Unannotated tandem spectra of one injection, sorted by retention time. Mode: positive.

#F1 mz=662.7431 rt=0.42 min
No.	m/z	abundance
1	291.118	100
2	204.085	44
3	186.075	33
4	144.066	29
5	273.109	25
6	436.195	22
7	226.071	17
8	292.120	16
9	214.069	16
10	418.182	12
11	222.096	10
12	126.053	9
13	622.031	7
14	166.051	7

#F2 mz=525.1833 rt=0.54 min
No.	m/z	abundance
1	120.045	100
2	214.071	38
3	168.067	19
4	388.145	16
5	241.080	15
6	307.093	8
7	295.096	7
8	389.136	7
9	303.049	7
10	259.089	7
11	173.130	7
12	276.085	7
13	215.077	7
14	107.089	7

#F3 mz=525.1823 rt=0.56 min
No.	m/z	abundance
1	120.044	100
2	214.070	26
3	168.067	14
4	241.084	12
5	121.049	9
6	259.090	9
7	251.101	8
8	196.062	7
9	343.105	7
10	242.082	7
11	130.049	7
12	307.086	7
13	138.056	7
14	186.075	6

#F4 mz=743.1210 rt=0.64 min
No.	m/z	abundance
1	622.029	100
2	623.036	17
3	105.071	11
4	624.030	4
5	106.073	4
6	122.094	3
7	620.160	2
8	621.074	2

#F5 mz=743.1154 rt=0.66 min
No.	m/z	abundance
1	622.028	100
2	623.030	18
3	105.068	13
4	122.094	9
5	540.006	5
6	415.971	3
7	106.075	2

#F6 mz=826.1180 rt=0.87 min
No.	m/z	abundance
1	622.029	100
2	188.070	31
3	623.029	12
4	146.061	9
5	189.071	5
6	205.096	4
7	307.136	4
8	272.094	3
9	159.090	3
10	137.061	3
11	398.008	3
12	824.389	3
13	595.000	3
14	501.494	3

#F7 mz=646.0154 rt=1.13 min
No.	m/z	abundance
1	644.012	100
2	646.011	11
3	434.073	6
4	150.099	6
5	332.953	6
6	513.661	6
7	433.041	6
8	339.233	6
9	499.654	6
10	110.069	6
11	412.476	6
12	570.243	5
13	337.068	5
14	298.830	5

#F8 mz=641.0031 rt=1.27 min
No.	m/z	abundance
1	602.023	100
2	365.144	72
3	199.042	69
4	141.101	69
5	402.111	62
6	338.220	58
7	338.018	56
8	361.074	56
9	515.805	53
10	180.890	52
11	484.018	52
12	622.078	51
13	455.975	50
14	232.059	49

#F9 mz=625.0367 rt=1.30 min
No.	m/z	abundance
1	622.029	100
2	623.032	31
3	540.006	14
4	558.013	6
5	477.989	5
6	541.010	3
7	475.994	3
8	393.970	3
9	415.975	2
10	455.993	2
11	413.978	2

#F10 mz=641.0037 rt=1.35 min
No.	m/z	abundance
1	602.025	100
2	492.496	51
3	477.833	47
4	622.046	45
5	348.797	40
6	176.052	33
7	120.080	33
8	105.069	32
9	387.924	32
10	440.258	31
11	436.061	31
12	552.997	31
13	353.106	30
14	491.010	30

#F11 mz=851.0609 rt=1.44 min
No.	m/z	abundance
1	230.043	100
2	231.042	18
3	644.014	11
4	549.009	8
5	645.019	6
6	626.009	5
7	348.022	4
8	604.966	4
9	542.146	4
10	572.149	4
11	594.105	4
12	679.774	4
13	270.080	3
14	195.113	3

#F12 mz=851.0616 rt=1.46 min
No.	m/z	abundance
1	230.042	100
2	231.048	15
3	644.014	13
4	252.020	5
5	209.050	4
6	472.551	4
7	230.096	4
8	487.988	4
9	606.910	4
10	401.025	3
11	556.009	3
12	616.978	3
13	770.164	3
14	835.063	3

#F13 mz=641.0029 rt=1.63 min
No.	m/z	abundance
1	602.028	100
2	603.019	31
3	341.188	26
4	452.988	26
5	507.201	25
6	178.077	25
7	370.899	24
8	402.000	23
9	317.847	23
10	451.905	22
11	344.936	22
12	285.962	22
13	519.981	21
14	338.419	21

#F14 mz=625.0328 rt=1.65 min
No.	m/z	abundance
1	622.029	100
2	623.032	30
3	540.006	13
4	477.991	5
5	558.016	4
6	475.994	4
7	541.007	4
8	455.986	3
9	393.972	3
10	413.977	2
11	415.973	2

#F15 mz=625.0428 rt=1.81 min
No.	m/z	abundance
1	622.029	100
2	623.032	36
3	540.006	15
4	477.989	6
5	558.017	5
6	541.009	4
7	393.970	4
8	475.995	4
9	455.985	4
10	331.954	2
11	413.976	2

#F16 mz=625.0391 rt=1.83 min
No.	m/z	abundance
1	622.028	100
2	623.033	33
3	540.006	13
4	477.989	4
5	541.008	4
6	558.018	3
7	475.994	3
8	455.987	3
9	413.978	3
10	393.969	3
11	331.953	2

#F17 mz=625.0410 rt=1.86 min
No.	m/z	abundance
1	622.029	100
2	623.032	32
3	540.006	13
4	477.991	5
5	558.019	5
6	541.009	5
7	393.969	4
8	475.992	3
9	455.987	3
10	413.977	3
11	415.976	2
12	331.954	2

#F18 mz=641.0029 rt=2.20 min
No.	m/z	abundance
1	602.020	100
2	622.025	41
3	97.075	40
4	386.049	38
5	236.058	37
6	127.038	32
7	598.310	29
8	206.107	28
9	201.125	28
10	348.966	27
11	453.005	26
12	241.112	25
13	144.061	24
14	441.874	24

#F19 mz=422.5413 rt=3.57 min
No.	m/z	abundance
1	180.102	100
2	124.075	12
3	167.021	11
4	136.075	8
5	276.738	7
6	163.115	7
7	207.101	7
8	218.978	7
9	152.047	6
10	125.022	6
11	232.075	6
12	289.938	6
13	325.099	6
14	86.093	6

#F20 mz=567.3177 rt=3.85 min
No.	m/z	abundance
1	442.232	100
2	345.180	96
3	567.315	80
4	470.265	55
5	443.233	21
6	471.270	16
7	126.090	11
8	196.123	10
9	346.189	9
10	166.086	9
11	180.101	9
12	529.307	8
13	352.681	7
14	458.094	6

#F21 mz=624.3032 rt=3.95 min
No.	m/z	abundance
1	622.028	100
2	540.006	13
3	477.989	5
4	558.015	5
5	393.971	4
6	475.993	3
7	455.988	2

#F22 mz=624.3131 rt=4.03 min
No.	m/z	abundance
1	622.029	100
2	540.005	14
3	477.989	6
4	558.018	5
5	475.993	3
6	455.986	3
7	393.971	3
8	413.978	2
9	541.008	2

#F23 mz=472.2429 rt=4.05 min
No.	m/z	abundance
1	180.102	100
2	183.104	23
3	303.171	14
4	347.159	14
5	181.107	10
6	161.137	5
7	348.168	4
8	187.146	4
9	126.096	4
10	133.105	3
11	199.146	3
12	166.045	3
13	124.076	3
14	303.117	3

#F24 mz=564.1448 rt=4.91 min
No.	m/z	abundance
1	564.143	100
2	505.133	64
3	506.136	21
4	507.140	5
5	562.148	3
6	446.117	3
7	503.137	1

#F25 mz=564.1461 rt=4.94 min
No.	m/z	abundance
1	564.144	100
2	505.130	57
3	506.133	18
4	446.118	7
5	562.148	6
6	507.138	4
7	503.137	4
8	447.125	1

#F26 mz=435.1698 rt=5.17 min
No.	m/z	abundance
1	335.188	100
2	353.199	96
3	317.173	29
4	354.202	27
5	336.190	22
6	318.185	8
7	433.305	5
8	171.122	5
9	341.077	4
10	202.129	4
11	243.098	4
12	179.022	4
13	230.114	4
14	355.200	4

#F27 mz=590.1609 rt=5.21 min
No.	m/z	abundance
1	590.161	100
2	531.148	46
3	532.149	15
4	588.167	6
5	472.134	3
6	533.155	3
7	529.147	3
8	530.161	1

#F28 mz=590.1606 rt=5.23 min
No.	m/z	abundance
1	590.160	100
2	531.148	56
3	532.150	19
4	588.163	7
5	472.135	4
6	529.155	4
7	533.153	3
8	473.138	1

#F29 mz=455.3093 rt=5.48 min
No.	m/z	abundance
1	335.188	100
2	189.165	97
3	119.086	85
4	353.211	84
5	333.153	82
6	95.084	78
7	145.100	60
8	271.165	55
9	185.133	52
10	187.157	50
11	351.159	49
12	317.168	48
13	190.135	46
14	257.149	43

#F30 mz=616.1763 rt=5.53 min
No.	m/z	abundance
1	616.176	100
2	557.164	41
3	558.167	11
4	614.180	6
5	559.172	3
6	498.151	2
7	555.166	2

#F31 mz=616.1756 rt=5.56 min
No.	m/z	abundance
1	616.176	100
2	557.163	46
3	558.167	16
4	614.179	6
5	559.167	3
6	498.149	3
7	555.170	2
8	556.167	1
9	543.156	1

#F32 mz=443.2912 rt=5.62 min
No.	m/z	abundance
1	443.288	100
2	235.107	10
3	175.147	9
4	230.117	8
5	178.167	8
6	369.142	7
7	349.161	6
8	177.165	6
9	425.281	6
10	426.270	6
11	104.106	6
12	175.112	6
13	187.148	6
14	273.978	5

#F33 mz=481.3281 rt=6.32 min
No.	m/z	abundance
1	481.327	100
2	463.314	7
3	184.076	5
4	189.169	5
5	325.265	5
6	126.980	5
7	104.110	4
8	445.347	4
9	161.133	4
10	231.950	4
11	375.273	4
12	220.930	4
13	361.676	4
14	134.105	3

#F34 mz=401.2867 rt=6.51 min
No.	m/z	abundance
1	401.288	100
2	296.293	28
3	297.300	13
4	115.963	6
5	151.981	3
6	190.995	3
7	247.929	2
8	393.966	2
9	185.130	2
10	161.132	2
11	333.753	2
12	199.106	2
13	246.994	2
14	343.114	2

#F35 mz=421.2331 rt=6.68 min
No.	m/z	abundance
1	421.235	100
2	321.143	94
3	221.054	57
4	146.981	50
5	203.047	21
6	149.133	9
7	209.148	8
8	159.061	7
9	309.175	7
10	145.122	7
11	300.028	7
12	159.121	6
13	318.160	6
14	419.222	6

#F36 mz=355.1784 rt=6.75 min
No.	m/z	abundance
1	337.204	100
2	319.196	33
3	338.211	21
4	261.105	17
5	335.169	14
6	174.990	14
7	353.182	12
8	130.999	10
9	156.979	10
10	320.194	9
11	336.170	9
12	169.025	8
13	142.988	8
14	231.082	8

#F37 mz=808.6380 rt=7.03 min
No.	m/z	abundance
1	364.281	100
2	365.283	22
3	507.246	13
4	264.256	7
5	717.843	7
6	173.023	6
7	508.250	6
8	525.245	6
9	199.173	6
10	291.175	6
11	786.145	6
12	190.981	6
13	452.154	5
14	552.574	5

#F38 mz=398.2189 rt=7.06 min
No.	m/z	abundance
1	189.005	100
2	355.193	72
3	337.180	51
4	203.021	44
5	174.989	41
6	185.010	40
7	215.058	39
8	199.026	34
9	170.994	32
10	335.166	31
11	191.001	26
12	353.176	26
13	356.195	25
14	176.986	19

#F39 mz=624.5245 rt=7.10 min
No.	m/z	abundance
1	323.255	100
2	324.258	21
3	622.028	19
4	325.262	3
5	540.005	2

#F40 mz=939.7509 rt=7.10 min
No.	m/z	abundance
1	639.486	100
2	640.489	36
3	357.231	26
4	375.241	25
5	339.220	8
6	641.492	8
7	376.245	5
8	358.234	4

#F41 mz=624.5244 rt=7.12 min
No.	m/z	abundance
1	323.255	100
2	622.028	42
3	324.258	21
4	540.006	5
5	325.261	2

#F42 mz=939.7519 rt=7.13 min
No.	m/z	abundance
1	639.486	100
2	357.231	39
3	640.491	37
4	375.241	34
5	339.220	9
6	376.247	7
7	358.233	7
8	641.498	6

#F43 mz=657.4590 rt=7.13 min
No.	m/z	abundance
1	355.193	100
2	337.179	41
3	339.184	30
4	299.115	26
5	356.198	26
6	189.005	22
7	271.085	21
8	203.021	20
9	185.011	19
10	289.098	19
11	341.182	16
12	354.195	16
13	338.184	15
14	357.192	14

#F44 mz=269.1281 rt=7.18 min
No.	m/z	abundance
1	209.107	100
2	218.113	56
3	202.098	48
4	201.093	37
5	194.083	33
6	239.116	31
7	196.097	28
8	210.112	25
9	216.117	21
10	195.094	13
11	208.103	13
12	221.105	13
13	230.114	11
14	203.107	9

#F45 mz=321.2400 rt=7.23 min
No.	m/z	abundance
1	321.240	100
2	81.070	6
3	226.899	5
4	151.000	4
5	149.137	4
6	305.132	4
7	201.152	4
8	216.111	4
9	109.099	3

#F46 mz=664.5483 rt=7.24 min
No.	m/z	abundance
1	321.240	100
2	366.298	97
3	367.299	20
4	322.242	16
5	343.223	6
6	323.247	3
7	368.265	2
8	368.303	2
9	365.136	2

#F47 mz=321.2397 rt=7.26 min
No.	m/z	abundance
1	321.238	100
2	227.130	8
3	133.101	8
4	217.015	8
5	251.058	8
6	165.009	7
7	165.128	7
8	127.132	7
9	248.023	6
10	145.084	6
11	190.014	6
12	261.082	6
13	214.120	5
14	279.062	5

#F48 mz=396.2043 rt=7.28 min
No.	m/z	abundance
1	215.057	100
2	371.189	66
3	284.092	64
4	189.006	58
5	187.025	54
6	203.023	43
7	298.111	33
8	185.012	32
9	201.042	27
10	177.004	27
11	173.011	26
12	158.995	26
13	217.052	25
14	149.011	24

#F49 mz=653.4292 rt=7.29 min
No.	m/z	abundance
1	371.189	100
2	373.191	56
3	391.202	44
4	353.170	42
5	203.022	35
6	289.098	31
7	372.189	29
8	215.053	19
9	374.184	17
10	653.421	14
11	271.085	14
12	355.176	14
13	290.093	14
14	375.189	13

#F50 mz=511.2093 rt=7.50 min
No.	m/z	abundance
1	511.208	100
2	184.074	10
3	391.153	6
4	139.886	5
5	186.076	4
6	148.963	4
7	106.077	4
8	359.353	4
9	105.076	4
10	124.996	4
11	137.062	4
12	279.039	3
13	414.724	3
14	341.309	3

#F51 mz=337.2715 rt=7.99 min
No.	m/z	abundance
1	174.990	100
2	189.005	84
3	337.272	62
4	140.985	60
5	185.011	47
6	149.010	40
7	176.986	40
8	153.022	38
9	169.015	37
10	191.001	37
11	143.001	36
12	203.024	31
13	199.023	30
14	170.995	30

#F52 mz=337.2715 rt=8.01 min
No.	m/z	abundance
1	174.991	100
2	189.007	90
3	140.985	67
4	185.011	60
5	143.001	54
6	131.001	49
7	337.269	47
8	170.997	45
9	157.014	36
10	190.999	32
11	128.986	29
12	153.020	29
13	167.003	27
14	203.022	26

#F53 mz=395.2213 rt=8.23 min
No.	m/z	abundance
1	174.990	100
2	189.006	65
3	173.010	46
4	203.023	37
5	177.005	37
6	176.986	32
7	170.995	31
8	148.961	30
9	185.009	27
10	191.005	24
11	158.994	24
12	167.038	23
13	199.027	22
14	181.053	22

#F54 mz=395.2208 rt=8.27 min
No.	m/z	abundance
1	174.990	100
2	189.005	78
3	177.004	40
4	170.994	32
5	176.989	32
6	203.021	31
7	148.961	24
8	191.002	21
9	156.980	21
10	173.012	20
11	185.012	20
12	158.996	18
13	191.018	18
14	199.028	15

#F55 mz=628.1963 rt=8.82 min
No.	m/z	abundance
1	355.071	100
2	299.062	66
3	223.064	63
4	285.011	46
5	225.043	36
6	356.072	33
7	359.028	32
8	357.068	24
9	300.063	18
10	224.064	17
11	303.022	15
12	281.054	14
13	371.100	13
14	167.055	10

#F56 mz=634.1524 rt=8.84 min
No.	m/z	abundance
1	634.150	100
2	356.072	20
3	226.055	19
4	283.042	16
5	225.047	12
6	357.074	12
7	344.029	11
8	358.068	11
9	269.976	11
10	223.066	11
11	631.443	10
12	235.173	10
13	301.071	9
14	231.015	9

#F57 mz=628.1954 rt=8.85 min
No.	m/z	abundance
1	355.068	100
2	299.062	75
3	285.013	28
4	223.064	26
5	371.103	26
6	225.046	26
7	167.054	23
8	359.036	21
9	356.072	19
10	341.016	18
11	286.008	14
12	373.080	14
13	281.053	14
14	266.999	13

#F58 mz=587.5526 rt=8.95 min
No.	m/z	abundance
1	587.550	100
2	558.021	10
3	355.201	8
4	221.140	7
5	321.274	6
6	137.056	6
7	124.090	6
8	504.788	6
9	287.876	6
10	476.928	5
11	459.710	5
12	477.996	5
13	219.174	5
14	299.239	5

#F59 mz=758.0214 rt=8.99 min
No.	m/z	abundance
1	758.019	100
2	389.246	23
3	679.470	19
4	621.415	18
5	447.296	16
6	738.531	12
7	215.152	11
8	453.733	11
9	140.070	11
10	561.376	10
11	563.376	10
12	737.510	10
13	505.349	9
14	653.307	8

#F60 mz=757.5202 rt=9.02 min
No.	m/z	abundance
1	757.515	100
2	389.253	13
3	447.300	13
4	621.415	10
5	563.369	9
6	253.988	9
7	564.385	9
8	505.330	9
9	334.772	7
10	654.979	7
11	679.455	7
12	159.142	7
13	647.653	7
14	164.088	6

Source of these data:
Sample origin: Mus musculus
Instrument: impact
Material: caecum tissue
Method: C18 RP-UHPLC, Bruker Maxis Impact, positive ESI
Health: healthy
Extract: methanol-water (1:1)
Study: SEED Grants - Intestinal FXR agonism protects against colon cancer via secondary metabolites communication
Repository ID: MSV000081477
